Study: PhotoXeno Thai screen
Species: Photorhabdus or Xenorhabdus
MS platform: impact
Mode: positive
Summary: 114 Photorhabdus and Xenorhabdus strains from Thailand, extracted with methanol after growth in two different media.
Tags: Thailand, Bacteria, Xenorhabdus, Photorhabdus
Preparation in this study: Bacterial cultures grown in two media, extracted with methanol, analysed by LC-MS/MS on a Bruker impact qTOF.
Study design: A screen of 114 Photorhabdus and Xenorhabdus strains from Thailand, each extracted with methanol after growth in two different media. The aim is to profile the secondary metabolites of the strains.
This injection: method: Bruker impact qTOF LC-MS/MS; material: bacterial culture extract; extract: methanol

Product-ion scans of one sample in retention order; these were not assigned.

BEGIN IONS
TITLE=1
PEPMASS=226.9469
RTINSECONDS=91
95.0671 4
96.0417 13
96.0958 5
104.9199 5
108.9897 18
121.0738 7
123.1192 13
125.0735 8
138.0550 13
139.0585 13
140.1340 3
140.1522 13
143.0707 6
151.1342 5
153.1478 7
156.0797 11
158.1241 11
158.9647 100
169.1261 3
212.1893 8
215.1843 4
223.1437 10
224.2153 9
225.2341 4
END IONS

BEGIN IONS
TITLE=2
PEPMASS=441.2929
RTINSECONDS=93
157.0848 3
158.9654 22
162.0495 6
163.0334 8
175.0338 11
180.0078 3
184.0323 4
188.0671 3
189.0149 3
202.0412 3
210.0517 7
226.9519 14
230.0782 7
236.0311 10
249.0630 4
254.0763 7
273.1668 3
291.0717 5
295.1065 3
303.1014 4
304.0992 4
309.0857 35
315.1563 9
316.1659 4
343.0376 3
372.1097 5
373.1163 3
441.2970 100
END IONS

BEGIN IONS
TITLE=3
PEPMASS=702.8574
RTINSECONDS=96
158.9643 21
159.9640 4
163.0326 3
175.0340 21
183.0050 4
189.0412 4
204.0616 11
207.0579 5
224.0652 4
226.9513 100
234.0703 3
272.0491 4
278.0901 3
284.1369 5
294.9393 6
306.9761 3
309.0847 7
311.0089 10
331.1276 3
332.0374 3
345.1404 3
362.9278 17
365.1065 3
427.0513 3
428.1329 4
430.9123 12
498.9014 3
562.9698 3
END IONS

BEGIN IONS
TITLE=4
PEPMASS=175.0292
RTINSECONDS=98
95.0595 13
96.0630 7
101.0020 70
103.0534 8
105.0687 6
109.0772 7
110.0834 15
111.0898 7
114.0388 7
115.0525 52
116.0591 12
117.0694 100
118.0664 6
119.0756 6
120.0808 14
123.0908 18
127.0534 12
128.0590 26
134.0945 36
136.0615 9
143.0719 8
145.0640 8
146.0939 10
148.0138 9
148.0749 7
156.0669 6
157.0624 6
158.0615 6
END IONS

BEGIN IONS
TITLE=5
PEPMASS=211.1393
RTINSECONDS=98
95.0590 4
103.0538 5
105.0688 12
107.0480 21
109.0746 4
115.0534 7
121.0751 14
122.0836 5
123.0910 8
128.0623 4
129.0694 12
131.0486 21
132.0512 3
132.0802 14
133.0647 21
133.0825 3
134.0680 4
135.0912 8
136.0990 40
137.1004 3
147.0904 3
150.0915 13
151.1221 100
152.1261 14
165.1373 3
174.0918 4
193.1334 13
211.1430 6
END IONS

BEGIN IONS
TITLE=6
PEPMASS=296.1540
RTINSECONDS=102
102.9296 1
113.0703 1
119.0339 4
128.0617 1
131.0480 1
136.0612 90
137.0640 4
138.0672 1
148.0366 1
153.0990 3
164.0934 1
164.9950 1
165.0753 2
190.0781 1
191.0865 1
192.0952 2
203.0837 2
207.1100 1
220.0888 5
230.1399 2
233.1262 1
234.1219 4
251.1373 3
252.1317 30
253.1348 3
278.1478 14
279.1509 2
296.1583 100
END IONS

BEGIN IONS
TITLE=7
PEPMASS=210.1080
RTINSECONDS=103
95.0593 5
98.0585 5
103.0532 7
105.0693 25
107.0481 16
109.0742 5
115.0538 8
116.0560 4
117.0565 8
120.0811 5
121.0764 8
122.0828 7
123.0907 10
128.0608 9
129.0687 14
130.0714 3
131.0485 16
132.0803 31
133.0642 42
135.0918 6
136.0985 47
137.1029 5
150.0909 28
151.1225 100
152.1262 6
155.0603 3
165.1386 4
193.1337 11
END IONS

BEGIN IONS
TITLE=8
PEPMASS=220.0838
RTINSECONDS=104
96.0429 7
98.0939 4
100.1117 4
102.9275 5
103.0515 11
105.0697 14
107.0494 6
108.0797 5
115.0512 10
119.0491 9
120.0793 5
123.0438 11
128.0515 11
130.0670 5
130.9368 6
131.9604 5
132.0815 9
134.9555 5
136.0753 16
161.1078 10
165.0696 19
174.0608 5
189.0697 9
190.0768 18
191.0852 100
192.0916 30
193.0956 5
220.0843 9
END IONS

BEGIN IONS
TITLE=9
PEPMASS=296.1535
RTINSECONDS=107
98.0951 1
102.9290 1
105.0328 1
115.0530 2
116.0695 1
122.0204 1
129.0699 1
136.0621 3
149.0689 1
153.0995 4
166.0479 1
191.0852 2
192.0925 2
192.9622 1
202.0761 1
203.0856 2
205.1005 1
207.1123 1
220.0876 3
221.0949 1
230.1390 1
234.1206 2
251.1351 2
252.1312 24
253.1356 2
278.1481 11
279.1491 2
296.1579 100
END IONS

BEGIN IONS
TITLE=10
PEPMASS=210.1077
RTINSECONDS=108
95.0592 6
103.0536 15
105.0689 36
107.0479 4
115.0538 16
117.0566 12
120.0803 9
121.0752 9
122.0830 7
123.0907 9
128.0613 17
129.0688 31
130.0700 5
132.0800 56
133.0644 91
134.0672 9
135.0908 6
136.0984 40
137.1025 6
150.0909 47
151.0952 7
151.1225 100
152.1260 10
155.0612 4
165.1398 4
174.0922 6
192.1025 4
193.1339 12
END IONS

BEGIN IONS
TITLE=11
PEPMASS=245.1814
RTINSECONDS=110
96.0422 4
98.0683 4
98.0946 3
100.1101 9
107.0491 5
109.0754 4
110.0691 4
115.0536 7
117.0558 5
120.0797 13
129.0685 6
133.0633 6
137.0722 4
139.0858 4
141.9565 4
144.0824 4
145.0740 3
153.0994 4
155.0605 6
171.0914 11
172.0758 12
174.0918 3
184.0641 7
185.0713 9
199.0858 100
200.0905 15
201.0653 16
203.0866 4
END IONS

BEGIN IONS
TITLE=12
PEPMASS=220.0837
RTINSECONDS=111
103.0542 5
104.0523 3
105.0698 5
107.0477 4
109.0620 3
117.0560 3
118.0628 3
119.0476 10
123.0438 6
123.9719 4
128.0635 4
129.0699 3
130.0658 3
132.0557 3
132.9597 3
136.0758 22
139.0173 3
144.0777 4
156.0783 4
165.0699 18
175.1253 3
189.0697 15
190.0758 11
190.1354 3
191.0852 100
192.0914 29
193.0976 9
202.0768 3
END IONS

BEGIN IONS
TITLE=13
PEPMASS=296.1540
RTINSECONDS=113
98.0936 1
102.9280 2
105.0309 1
107.0473 2
115.0530 1
119.9323 2
121.0746 2
132.0634 1
134.9556 3
153.0984 2
166.0478 2
174.0910 2
191.0848 2
192.0922 8
193.0986 2
202.0792 2
203.0861 3
204.0893 2
220.0881 15
221.0935 2
234.1237 2
235.1118 4
237.1247 2
251.1357 2
252.1315 23
253.1374 3
278.1466 9
296.1581 100
END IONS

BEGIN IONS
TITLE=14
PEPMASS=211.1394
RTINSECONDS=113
95.0587 5
98.0593 2
102.9285 2
103.0531 2
105.0686 2
109.0743 2
115.0527 1
121.0751 11
122.0830 6
123.0910 6
129.0692 2
131.0489 2
132.0804 3
133.0639 4
135.0913 8
136.0987 37
137.0707 1
137.1035 3
138.1273 2
150.0910 4
151.1224 100
152.1260 10
154.0730 1
163.0861 1
165.1385 4
181.0967 1
193.1333 14
194.1351 1
END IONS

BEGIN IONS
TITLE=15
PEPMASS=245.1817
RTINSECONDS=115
95.0594 3
98.0595 5
98.0694 5
100.1115 5
103.0535 3
107.0477 4
115.0532 7
117.0557 3
118.0645 5
120.0805 6
128.0590 4
133.0636 3
145.0722 5
154.0721 4
155.0591 4
170.0836 5
171.0665 3
171.0912 13
172.0750 11
174.0916 4
181.0786 3
184.0631 6
185.0705 7
198.0790 6
199.0868 100
200.0903 12
201.0661 19
202.0682 3
END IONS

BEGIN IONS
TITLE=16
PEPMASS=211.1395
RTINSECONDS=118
95.0580 5
98.0591 3
103.0539 1
107.0489 2
109.0730 1
114.0914 1
121.0751 8
122.0826 5
123.0905 7
131.0485 3
133.0642 1
134.0690 1
135.0911 5
136.0989 32
137.1016 3
138.1256 1
151.1223 100
152.1261 12
153.1276 1
154.0746 2
155.1522 1
163.0863 1
165.1024 2
165.1383 5
182.1057 1
183.1480 1
193.1337 18
194.1377 2
END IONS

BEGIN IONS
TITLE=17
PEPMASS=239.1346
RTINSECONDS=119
95.0579 26
97.9658 19
98.0615 44
99.0593 20
103.0521 33
105.0671 24
106.0637 22
110.0656 24
121.0655 48
123.9693 40
126.0535 100
127.0975 22
129.0679 23
133.0746 23
135.0911 35
139.0972 21
141.9611 20
144.0792 23
146.0579 34
149.0672 21
151.1198 25
164.0955 52
179.0687 20
179.0909 19
181.0848 30
191.0840 20
205.0962 20
220.0873 26
END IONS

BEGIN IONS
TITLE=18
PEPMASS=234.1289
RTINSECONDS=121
95.0848 16
98.0227 77
99.0052 15
99.0788 45
104.9810 12
108.0663 12
109.0632 100
110.0607 22
110.0948 17
115.0529 19
116.1049 13
117.0881 25
119.0494 13
122.0597 12
125.0459 17
136.0749 28
138.0898 85
143.0863 12
146.0602 11
191.0870 15
192.0928 14
198.1126 23
201.0637 11
202.0755 33
203.0879 19
216.1219 22
220.0866 21
231.0809 18
END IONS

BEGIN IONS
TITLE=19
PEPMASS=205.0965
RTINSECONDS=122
97.9809 16
103.0531 50
105.0699 21
107.0480 49
109.0757 16
112.0758 16
115.0533 18
119.0671 20
120.0807 38
121.0817 18
124.0756 18
127.0543 56
128.0607 60
131.0481 43
132.0714 19
141.0247 25
142.0444 24
145.0646 16
147.0879 18
155.0604 44
156.0620 29
176.0652 18
178.0783 36
189.0701 41
190.0761 62
191.0815 20
202.0779 100
203.0849 80
END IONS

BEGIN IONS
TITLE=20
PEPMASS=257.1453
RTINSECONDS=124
95.0595 36
96.0434 30
98.0583 49
99.0545 39
103.0536 31
109.0735 19
110.0602 20
110.0694 27
112.0867 18
113.0697 20
126.0544 100
127.0993 24
128.0604 21
130.0656 16
131.0482 23
134.9567 30
136.0752 19
138.0652 17
148.0756 16
156.0999 24
157.0640 29
170.0590 17
174.0915 21
182.0904 21
195.1142 25
213.0653 26
213.1020 46
238.1036 22
END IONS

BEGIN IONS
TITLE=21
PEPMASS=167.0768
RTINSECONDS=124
95.0315 2
95.0592 5
95.0840 2
96.0756 2
101.0359 2
103.0528 2
104.0550 2
106.0521 5
106.0775 3
106.9901 2
107.0594 19
108.0667 25
109.0643 2
109.0766 2
111.0540 3
115.0516 6
118.0668 2
119.0582 2
120.0809 6
121.0755 100
122.0820 29
123.0894 4
127.0390 2
131.0867 2
146.0215 4
148.1082 2
149.0680 7
164.0341 5
END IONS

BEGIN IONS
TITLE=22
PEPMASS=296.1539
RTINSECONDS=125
105.0689 2
112.0064 3
115.0529 4
121.0754 2
122.0235 2
132.0664 2
136.0609 2
149.0698 2
153.0993 5
166.0472 2
190.0773 2
191.0851 2
192.0921 8
193.0975 2
202.0775 2
203.0838 2
204.0910 2
205.1013 3
207.1086 3
220.0885 12
221.0930 3
234.1209 2
251.1362 3
252.1318 31
253.1332 3
278.1474 9
279.1508 2
296.1579 100
END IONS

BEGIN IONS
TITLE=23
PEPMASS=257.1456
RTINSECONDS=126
95.0594 12
98.0581 25
99.0537 57
103.0535 17
107.0482 30
112.0860 16
116.0698 37
120.0793 18
126.0536 100
127.0956 20
129.0689 13
134.9574 17
145.0660 11
148.0394 16
148.0757 16
149.0708 14
157.0661 12
167.0694 11
170.0605 21
174.0901 14
188.0677 19
193.0830 12
195.1151 22
196.0872 11
198.1003 13
213.0665 18
213.1028 37
240.0671 10
END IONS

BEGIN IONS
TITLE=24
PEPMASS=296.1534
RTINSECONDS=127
105.0326 7
110.0678 7
115.0533 28
122.0197 7
129.0687 12
136.0615 7
149.0697 11
153.0988 23
156.0807 9
174.0920 7
178.0777 7
190.0776 8
191.0840 11
192.0938 33
201.1025 7
203.0845 15
204.0914 6
205.0999 11
220.0881 55
221.0936 10
234.1215 13
235.1109 11
251.1383 21
252.1316 100
253.1355 18
268.0937 8
278.1471 36
279.1467 10
END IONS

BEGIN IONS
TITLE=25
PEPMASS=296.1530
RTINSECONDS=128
105.0319 7
115.0530 9
120.0800 8
128.1082 5
132.0644 6
138.0677 6
149.0691 10
153.0993 8
174.0899 6
191.0833 9
192.0937 23
202.0785 8
203.0864 11
204.0922 11
205.1013 12
220.0890 41
221.0931 9
230.1391 8
234.1212 10
235.1113 10
249.1199 6
251.1355 13
252.1312 100
253.1365 17
256.0730 8
268.0984 6
278.1474 40
279.1475 6
END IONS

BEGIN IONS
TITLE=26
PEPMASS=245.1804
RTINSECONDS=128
98.0591 49
100.1112 100
105.0699 27
110.0693 46
114.0681 16
114.0887 16
115.0535 17
117.0550 16
118.0650 30
120.0797 88
127.0956 25
132.0799 31
133.0651 17
145.0632 22
145.0762 21
154.0743 28
155.0909 18
157.0638 19
160.0761 35
167.0838 24
172.1107 16
174.0917 23
175.0992 23
199.0864 37
201.0663 90
202.0788 42
203.0883 16
228.0941 16
END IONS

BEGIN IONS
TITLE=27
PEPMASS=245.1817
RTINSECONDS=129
98.0587 40
100.1111 100
101.0194 21
103.0515 27
105.0335 21
107.0472 41
109.0738 18
110.0689 25
112.0873 20
114.0902 19
118.0612 18
120.0806 75
127.0964 29
129.0697 25
133.0659 25
142.0623 19
144.0793 25
154.0724 46
155.0593 25
157.0438 26
157.0634 22
160.0757 21
174.0914 21
198.0756 24
198.1346 22
199.0864 26
201.0670 88
202.0748 29
END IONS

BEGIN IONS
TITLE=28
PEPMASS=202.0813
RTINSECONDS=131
103.0530 26
114.0497 12
115.0540 25
117.0564 100
118.0632 85
126.0903 13
127.0532 34
128.0468 14
128.0618 54
129.0682 41
130.0649 42
131.0499 10
132.0452 45
132.0810 19
132.1020 12
142.0625 29
143.0721 39
145.0655 13
146.0603 21
154.0655 12
155.0629 31
156.0810 27
158.0955 12
178.0757 13
184.0771 12
190.0782 26
191.0833 10
202.0779 72
END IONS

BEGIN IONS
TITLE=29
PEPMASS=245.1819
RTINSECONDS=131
96.0435 21
97.9676 13
98.0597 36
100.1112 100
102.0515 12
103.0526 18
110.0221 16
110.0586 19
114.0916 21
115.0522 17
120.0803 58
121.0746 17
127.0976 27
128.0602 15
129.0739 19
132.0428 13
132.0797 13
133.0635 12
141.0083 11
146.0974 12
154.0715 15
170.0613 19
173.1044 12
174.0978 16
181.1345 16
199.0870 32
201.0658 54
202.0763 12
END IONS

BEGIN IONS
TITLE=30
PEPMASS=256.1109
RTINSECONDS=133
95.0588 44
95.0824 25
106.0640 36
107.0492 24
109.0751 32
109.0991 20
110.0690 23
110.0947 20
121.0740 23
127.0965 25
128.1062 42
131.0490 100
134.0242 25
134.9550 47
135.0896 25
136.0625 22
136.0742 23
138.0508 21
149.1061 22
176.0694 21
182.0945 20
186.0602 23
191.0815 25
195.1481 33
198.0760 24
199.0900 20
208.0619 21
213.1022 72
END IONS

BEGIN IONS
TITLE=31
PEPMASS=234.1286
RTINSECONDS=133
96.0430 7
98.0221 100
99.0795 29
101.0597 6
109.0644 90
110.0602 14
110.0958 13
116.0338 16
122.0578 10
124.0381 12
125.0465 26
126.0538 9
127.0751 11
128.0464 7
132.0432 10
138.0543 10
138.0909 73
139.0932 8
156.1025 15
170.1210 7
184.0618 12
191.0876 11
198.1125 23
202.0772 19
203.0820 13
216.1230 6
220.0888 10
234.1318 8
END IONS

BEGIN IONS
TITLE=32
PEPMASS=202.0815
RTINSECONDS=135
103.0533 10
104.0484 6
109.0636 5
115.0537 30
116.0605 5
117.0566 100
118.0640 63
119.0678 5
127.0540 11
128.0605 46
129.0692 46
130.0653 39
131.0693 6
132.0433 11
132.0797 17
142.0650 12
143.0721 26
144.0766 6
146.0598 14
147.0634 6
154.0655 7
155.0608 14
156.0807 59
157.0851 11
158.0949 10
184.0744 8
189.0698 4
202.0793 10
END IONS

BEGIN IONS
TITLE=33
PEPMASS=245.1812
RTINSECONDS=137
98.0593 18
98.0699 34
100.1113 100
101.0036 13
105.0689 16
113.0513 14
118.0644 20
120.0798 62
123.0114 21
127.0201 13
127.0509 14
127.0984 16
128.0606 13
129.0710 21
130.0669 21
131.0483 19
133.0665 23
134.9551 13
141.0370 16
143.0489 15
148.0390 13
154.0741 38
173.0388 14
199.0916 16
201.0653 24
202.1257 14
219.0484 13
233.1025 13
END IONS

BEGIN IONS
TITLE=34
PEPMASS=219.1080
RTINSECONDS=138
115.0535 9
117.0565 82
118.0640 68
119.0670 6
128.0611 23
129.0690 64
130.0648 51
131.0711 11
132.0437 6
132.0800 23
142.0646 10
143.0724 34
144.0797 24
146.0597 54
146.0960 15
147.0625 5
154.0649 8
155.0694 6
156.0804 100
157.0858 19
158.0966 27
173.1073 4
174.0913 5
184.0758 19
185.0800 3
191.0860 14
192.0918 5
202.0866 23
END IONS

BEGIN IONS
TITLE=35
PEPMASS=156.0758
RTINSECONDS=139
97.0785 8
102.0455 7
103.0527 6
108.0461 8
110.9726 8
114.0444 6
115.0522 22
116.0617 11
116.9768 7
117.0572 30
118.0607 8
119.0712 7
123.0923 8
126.0293 6
127.0567 6
128.0604 100
129.0465 13
129.0682 48
130.0363 6
130.0653 34
137.1058 7
140.0599 6
141.0552 7
142.0664 6
143.0714 26
144.0760 14
154.0647 11
156.0785 25
END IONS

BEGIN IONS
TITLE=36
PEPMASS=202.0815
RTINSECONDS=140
103.0543 4
115.0534 20
116.0580 4
117.0565 100
118.0640 69
119.0679 6
127.0540 6
128.0614 45
129.0689 60
130.0653 38
131.0687 6
132.0433 5
132.0800 13
141.0561 5
142.0646 10
143.0726 37
144.0759 3
146.0592 23
147.0631 3
154.0645 12
155.0612 10
156.0801 64
157.0871 12
158.0950 9
160.0748 2
184.0755 7
190.0775 2
202.0808 4
END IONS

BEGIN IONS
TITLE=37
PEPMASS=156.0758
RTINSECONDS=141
98.0436 4
102.0446 6
103.0530 8
106.0678 6
114.0469 8
115.0527 24
116.0595 12
116.1339 4
117.0569 35
117.9375 4
118.0622 12
120.0443 5
124.0394 6
127.0533 25
128.0615 100
129.0419 4
129.0690 41
130.0658 30
131.0687 12
138.0895 5
141.0572 7
141.9478 5
142.0634 7
143.0729 62
144.0770 9
145.0624 10
150.9980 6
154.0665 8
END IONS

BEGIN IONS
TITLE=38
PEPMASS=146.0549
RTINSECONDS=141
95.0490 5
98.9534 7
100.0741 10
100.9443 8
102.9658 13
103.0528 80
104.0491 10
105.0465 13
105.0704 7
106.0624 37
107.0649 7
115.0520 46
116.0481 31
117.0577 70
118.0644 100
118.9724 6
119.0660 8
119.0790 10
121.0803 12
122.0774 11
128.0610 10
129.0692 19
130.0650 54
131.0479 10
131.0723 31
142.0624 6
143.0731 30
144.0839 11
END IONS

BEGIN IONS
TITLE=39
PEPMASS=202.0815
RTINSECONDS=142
103.0531 5
104.0491 2
115.0537 16
116.0591 4
117.0565 100
118.0641 70
119.0666 5
127.0535 6
128.0615 41
129.0690 66
130.0652 45
131.0690 5
132.0435 6
132.0799 12
141.0566 3
142.0647 15
143.0723 39
144.0754 5
146.0595 27
147.0636 4
154.0641 10
155.0666 3
156.0802 70
157.0863 18
158.0963 13
166.0662 2
184.0763 10
202.0805 2
END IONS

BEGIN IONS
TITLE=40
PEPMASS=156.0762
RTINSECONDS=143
96.0781 8
97.0767 6
99.0423 7
100.9435 8
102.0456 8
106.9932 6
108.0740 6
112.0390 6
113.9609 6
114.0436 8
115.0540 33
116.9730 12
117.0563 68
117.9770 5
118.0583 11
122.0592 7
123.0896 6
125.0140 7
126.0464 14
127.0526 19
128.0616 100
129.0691 61
130.0641 41
140.0495 15
142.0652 6
143.0728 59
154.0658 48
156.0798 23
END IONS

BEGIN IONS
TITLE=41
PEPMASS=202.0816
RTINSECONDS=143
103.0531 5
104.0479 3
115.0535 17
116.0602 3
117.0564 100
118.0642 77
119.0674 8
127.0544 2
128.0614 43
129.0692 58
130.0650 43
131.0699 4
132.0443 6
132.0798 13
133.0842 2
140.0503 2
141.0573 4
142.0642 13
143.0728 35
144.0757 4
146.0600 26
154.0639 8
155.0616 10
156.0806 68
157.0869 14
158.0962 11
184.0757 8
202.0806 2
END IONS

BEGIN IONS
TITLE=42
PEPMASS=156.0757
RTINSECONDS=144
97.9654 11
100.0641 5
100.9418 8
101.0379 9
102.0468 13
103.0536 5
104.0491 10
105.0440 5
106.9926 12
109.0296 5
111.9873 5
113.9653 9
115.0541 30
116.0597 12
116.9266 6
116.9752 14
117.0565 84
118.0635 8
124.9664 8
127.0532 17
128.0607 100
129.0690 61
130.0636 30
135.9435 7
136.1130 5
139.0858 5
143.0724 79
154.0644 27
END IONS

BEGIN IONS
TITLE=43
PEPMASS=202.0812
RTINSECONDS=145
103.0531 4
104.0490 2
115.0534 22
116.0508 3
117.0566 100
118.0639 71
119.0679 7
127.0538 4
128.0613 37
129.0690 68
130.0647 40
131.0692 4
132.0442 10
132.0800 15
133.0831 3
141.0567 3
142.0645 14
143.0727 35
144.0756 3
146.0595 29
147.0635 4
154.0651 12
155.0613 10
156.0803 68
157.0867 15
158.0957 13
184.0754 9
202.0786 3
END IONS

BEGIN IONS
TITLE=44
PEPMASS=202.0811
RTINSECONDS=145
103.0535 5
114.0466 1
115.0534 17
116.0595 4
117.0564 100
118.0640 76
119.0675 6
127.0541 6
128.0610 45
129.0691 55
130.0651 40
131.0698 3
132.0444 8
132.0797 18
142.0651 13
143.0723 34
144.0761 5
146.0597 22
147.0612 2
154.0646 10
155.0627 8
156.0804 71
157.0875 17
158.0965 14
160.0738 2
166.0652 3
184.0762 11
202.0811 4
END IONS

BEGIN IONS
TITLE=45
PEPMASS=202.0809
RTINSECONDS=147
103.0528 5
115.0536 15
117.0565 100
118.0644 63
119.0685 6
127.0534 4
128.0615 37
129.0691 60
130.0652 36
131.0689 4
132.0439 4
132.0801 15
133.0837 2
141.0568 4
142.0654 11
143.0725 32
144.0761 3
146.0591 28
147.0627 3
154.0650 9
155.0619 8
156.0800 72
157.0878 18
158.0966 13
166.0654 3
184.0757 10
190.0772 4
202.0805 3
END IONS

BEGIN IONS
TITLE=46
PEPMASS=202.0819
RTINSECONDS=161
103.0541 3
105.0689 2
115.0530 20
116.0575 2
117.0564 100
118.0641 75
119.0675 7
127.0540 5
128.0614 44
129.0690 68
130.0650 41
131.0675 6
132.0434 6
132.0798 13
141.0571 2
142.0643 15
143.0722 37
144.0757 3
146.0593 26
147.0632 3
154.0638 10
155.0622 10
156.0803 77
157.0866 16
158.0958 16
159.0988 2
184.0749 9
202.0799 3
END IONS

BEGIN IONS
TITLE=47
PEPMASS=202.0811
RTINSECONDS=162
103.0530 3
105.0685 2
115.0537 18
116.0602 3
117.0565 100
118.0639 66
119.0674 5
127.0533 7
128.0612 33
129.0691 64
130.0650 40
131.0685 4
132.0433 3
132.0801 15
142.0644 9
143.0724 37
144.0755 6
145.0646 3
146.0594 23
154.0650 8
155.0668 5
156.0804 69
157.0871 15
158.0962 13
159.0990 2
184.0758 11
190.0783 2
202.0830 3
END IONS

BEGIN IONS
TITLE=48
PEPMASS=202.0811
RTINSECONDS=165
103.0533 3
104.0501 2
115.0532 18
116.0586 4
117.0565 100
118.0640 69
119.0677 7
127.0542 4
128.0614 44
129.0688 69
130.0655 38
131.0680 6
132.0434 6
132.0798 14
141.0601 3
142.0652 11
143.0723 38
144.0746 3
146.0593 26
147.0625 2
154.0651 10
155.0612 10
156.0805 72
157.0864 15
158.0959 13
184.0753 11
190.0788 2
202.0812 4
END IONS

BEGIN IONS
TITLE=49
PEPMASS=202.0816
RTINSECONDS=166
103.0529 5
105.0676 2
115.0534 18
116.0565 3
117.0566 100
118.0639 75
119.0676 6
127.0543 5
128.0613 41
129.0690 67
130.0652 42
131.0691 4
132.0438 6
132.0801 12
141.0559 3
142.0646 12
143.0722 36
144.0755 3
146.0597 26
147.0642 2
154.0652 9
155.0676 6
156.0802 75
157.0860 12
158.0956 14
166.0650 4
184.0753 11
202.0821 3
END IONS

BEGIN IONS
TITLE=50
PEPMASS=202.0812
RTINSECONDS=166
103.0530 4
105.0690 2
115.0530 18
116.0602 3
117.0565 100
118.0640 66
119.0671 6
127.0539 5
128.0613 40
129.0691 57
130.0649 41
131.0696 3
132.0436 6
132.0798 14
141.0579 3
142.0643 11
143.0722 32
144.0764 6
146.0595 25
147.0629 3
154.0654 9
155.0615 9
156.0803 71
157.0868 14
158.0955 10
166.0658 2
184.0759 10
202.0829 2
END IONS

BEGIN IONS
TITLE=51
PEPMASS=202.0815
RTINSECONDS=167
103.0531 4
115.0534 19
116.0591 4
117.0564 100
118.0641 72
119.0673 6
127.0538 5
128.0611 43
129.0690 62
130.0651 39
131.0697 4
132.0441 4
132.0800 12
133.0831 2
142.0648 13
143.0723 34
144.0759 4
146.0593 24
147.0633 3
154.0651 8
155.0647 4
156.0805 70
157.0870 12
158.0962 12
159.0993 2
174.0928 2
184.0764 9
202.0793 2
END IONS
